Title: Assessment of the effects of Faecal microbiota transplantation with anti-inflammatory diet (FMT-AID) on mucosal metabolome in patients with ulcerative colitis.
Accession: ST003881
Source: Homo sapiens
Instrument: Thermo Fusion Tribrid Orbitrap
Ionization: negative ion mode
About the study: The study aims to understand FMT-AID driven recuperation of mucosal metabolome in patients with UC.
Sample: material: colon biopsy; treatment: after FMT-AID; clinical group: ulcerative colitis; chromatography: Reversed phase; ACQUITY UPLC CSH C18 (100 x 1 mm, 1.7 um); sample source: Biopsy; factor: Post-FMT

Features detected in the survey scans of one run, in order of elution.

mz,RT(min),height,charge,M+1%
105.063,9.49,1.7e4,-,-
472.212,9.49,1.6e4,-,-
372.902,9.49,1.2e4,-,-
394.890,9.49,1.1e4,-,-
322.887,9.49,1.0e4,-,-
148.939,9.49,1.0e4,-,-
191.946,9.49,9.9e3,-,-
299.919,9.49,9.0e3,-,-
785.475,9.52,8.0e4,1,54
310.931,9.52,7.1e4,-,-
316.948,9.52,5.6e4,-,-
700.437,9.52,3.9e4,1,49
258.916,9.52,2.2e4,-,-
326.903,9.52,1.4e4,-,-
446.906,9.52,1.3e4,-,-
396.891,9.52,9.2e3,-,-
478.256,9.52,8.5e3,-,-
492.181,9.55,9.7e4,1,25
686.421,9.55,4.8e4,1,41
315.182,9.55,4.7e4,-,-
672.406,9.55,2.8e4,1,42
211.134,9.55,2.5e4,-,-
504.202,9.55,2.4e4,-,-
640.401,9.55,2.3e4,-,-
714.453,9.55,2.1e4,-,-
269.078,9.55,1.9e4,-,-
184.916,9.55,1.2e4,-,-
377.158,9.58,8.8e4,-,-
227.129,9.58,5.8e4,-,-
220.147,9.58,5.6e4,-,-
209.155,9.58,4.8e4,-,-
355.176,9.58,4.8e4,-,-
429.151,9.58,4.4e4,-,-
349.202,9.58,4.2e4,-,-
331.150,9.58,3.6e4,-,-
356.172,9.58,3.4e4,-,-
423.134,9.58,3.1e4,-,-
255.080,9.58,3.1e4,-,-
293.189,9.58,1.7e4,-,-
323.186,9.58,1.6e4,-,-
259.192,9.58,1.1e4,-,-
281.176,9.58,1.1e4,-,-
114.990,9.58,9.9e3,-,-
397.260,9.61,7.7e4,1,23
210.077,9.61,6.5e4,-,-
445.221,9.61,2.6e4,-,-
337.166,9.61,2.4e4,-,-
447.166,9.61,2.3e4,-,-
217.145,9.61,1.9e4,-,-
463.302,9.61,1.4e4,-,-
287.187,9.61,1.2e4,-,-
433.133,9.64,6.4e4,-,-
396.203,9.64,6.1e4,-,-
708.460,9.64,5.7e4,-,-
233.118,9.64,5.1e4,-,-
280.083,9.64,4.6e4,-,-
339.181,9.64,4.5e4,-,-
325.202,9.64,3.9e4,-,-
433.236,9.64,1.4e4,-,-
279.160,9.64,1.3e4,-,-
269.176,9.64,1.3e4,-,-
215.129,9.67,9.7e4,-,-
169.123,9.67,5.7e4,-,-
267.160,9.67,3.3e4,-,-
355.249,9.67,3.2e4,-,-
333.196,9.67,3.2e4,-,-
90.994,9.67,2.1e4,-,-
481.300,9.67,1.7e4,-,-
255.160,9.67,1.7e4,-,-
568.267,9.67,1.1e4,-,-
508.341,9.67,1.0e4,-,-
68.996,9.67,9.2e3,-,-
415.226,9.69,8.0e4,1,21
403.210,9.69,7.9e4,-,-
361.239,9.69,6.8e4,-,-
255.121,9.69,6.7e4,-,-
172.958,9.69,2.7e4,-,-
437.267,9.69,2.2e4,-,-
307.155,9.69,2.0e4,-,-
283.192,9.69,1.9e4,-,-
291.164,9.69,1.5e4,-,-
558.334,9.69,1.4e4,-,-
477.282,9.69,1.1e4,-,-
112.988,9.69,8.6e3,-,-
159.947,9.69,8.0e3,-,-
413.218,9.72,6.7e4,-,-
357.265,9.72,6.6e4,-,-
227.165,9.72,4.9e4,-,-
179.071,9.72,4.4e4,-,-
343.140,9.72,3.9e4,-,-
207.103,9.72,3.3e4,-,-
506.325,9.72,3.2e4,-,-
129.976,9.72,2.8e4,-,-
399.203,9.72,2.7e4,-,-
331.249,9.72,2.0e4,-,-
326.234,9.72,1.6e4,-,-
307.192,9.72,1.2e4,-,-
117.925,9.72,1.0e4,-,-
357.207,9.75,4.7e4,-,-
624.296,9.75,3.3e4,-,-
419.205,9.75,2.4e4,-,-
430.317,9.75,1.7e4,-,-
257.140,9.75,1.3e4,-,-
329.197,9.75,1.2e4,-,-
201.113,9.75,9.5e3,-,-
387.195,9.78,6.1e4,1,24
375.218,9.78,5.7e4,-,-
237.150,9.81,4.9e4,-,-
239.165,9.81,4.7e4,-,-
349.202,9.81,4.5e4,-,-
108.812,9.81,3.0e4,-,-
267.124,9.87,7.0e4,-,-
426.217,9.87,6.3e4,-,-
622.409,9.87,5.0e4,1,32
222.077,9.87,4.9e4,-,-
636.350,9.87,4.3e4,1,30
311.186,9.87,3.6e4,-,-
249.113,9.87,3.1e4,-,-
241.145,9.90,6.9e4,-,-
450.299,9.90,6.9e4,1,29
257.176,9.90,6.8e4,-,-
490.166,9.90,3.3e4,-,-
432.161,9.90,2.2e4,-,-
480.330,9.90,2.2e4,-,-
193.100,9.90,1.7e4,-,-
194.906,9.90,1.5e4,-,-
501.179,9.90,1.3e4,-,-
301.202,9.90,1.1e4,-,-
433.191,9.93,4.9e4,1,26
451.164,9.93,4.3e4,-,-
374.328,9.93,3.8e4,-,-
343.228,9.93,3.4e4,-,-
376.985,9.93,2.5e4,-,-
313.079,9.93,2.1e4,-,-
616.285,9.93,2.1e4,-,-
453.159,9.93,2.0e4,-,-
717.438,9.93,1.7e4,-,-
429.226,9.93,1.6e4,-,-
510.323,9.93,1.5e4,-,-
303.243,9.93,1.3e4,-,-
269.176,9.93,1.2e4,-,-
449.163,9.93,1.1e4,-,-
403.158,9.96,8.3e4,1,17
243.197,9.96,7.5e4,-,-
371.220,9.96,7.4e4,1,23
401.149,9.96,4.8e4,-,-
337.133,9.96,4.1e4,-,-
343.213,9.96,4.0e4,-,-
488.315,9.96,3.7e4,-,-
580.235,9.96,3.0e4,-,-
238.072,9.96,1.7e4,-,-
439.208,9.96,1.6e4,-,-
315.218,9.96,1.4e4,-,-
690.396,9.96,1.3e4,-,-
607.474,9.96,1.1e4,-,-
375.275,9.96,1.1e4,-,-
510.253,9.96,9.7e3,-,-
173.538,9.99,6.1e4,-,-
265.181,9.99,5.1e4,-,-
334.091,9.99,4.3e4,-,-
300.255,9.99,3.3e4,-,-
678.486,9.99,2.2e4,-,-
339.210,9.99,1.7e4,-,-
240.132,9.99,1.4e4,-,-
480.326,9.99,1.1e4,-,-
328.764,10.02,9.2e4,-,-
330.762,10.02,8.9e4,-,-
574.423,10.02,8.6e4,1,40
339.165,10.02,5.1e4,-,-
407.280,10.02,3.2e4,-,-
287.223,10.02,3.1e4,-,-
660.369,10.02,2.9e4,1,47
516.273,10.02,2.8e4,-,-
498.290,10.02,2.0e4,-,-
245.176,10.02,1.5e4,-,-
130.929,10.02,1.3e4,-,-
610.268,10.02,1.3e4,-,-
749.583,10.02,1.0e4,-,-
379.249,10.05,9.2e4,-,-
309.207,10.05,2.7e4,-,-
165.019,10.05,1.1e4,-,-
363.254,10.08,9.3e4,-,-
313.239,10.08,8.8e4,1,23
347.184,10.08,5.3e4,-,-
264.088,10.08,5.2e4,-,-
435.297,10.08,2.9e4,-,-
302.634,10.08,1.7e4,-,-
227.165,10.08,1.5e4,-,-
325.203,10.08,1.5e4,-,-
389.254,10.08,1.2e4,-,-
491.276,10.11,9.2e4,-,-
267.197,10.11,8.9e4,-,-
271.192,10.11,6.3e4,-,-
367.191,10.11,4.8e4,-,-
281.249,10.11,2.7e4,-,-
599.501,10.11,2.2e4,-,-
195.139,10.11,1.6e4,-,-
307.191,10.11,1.4e4,-,-
833.612,10.11,1.3e4,-,-
215.129,10.11,1.2e4,-,-
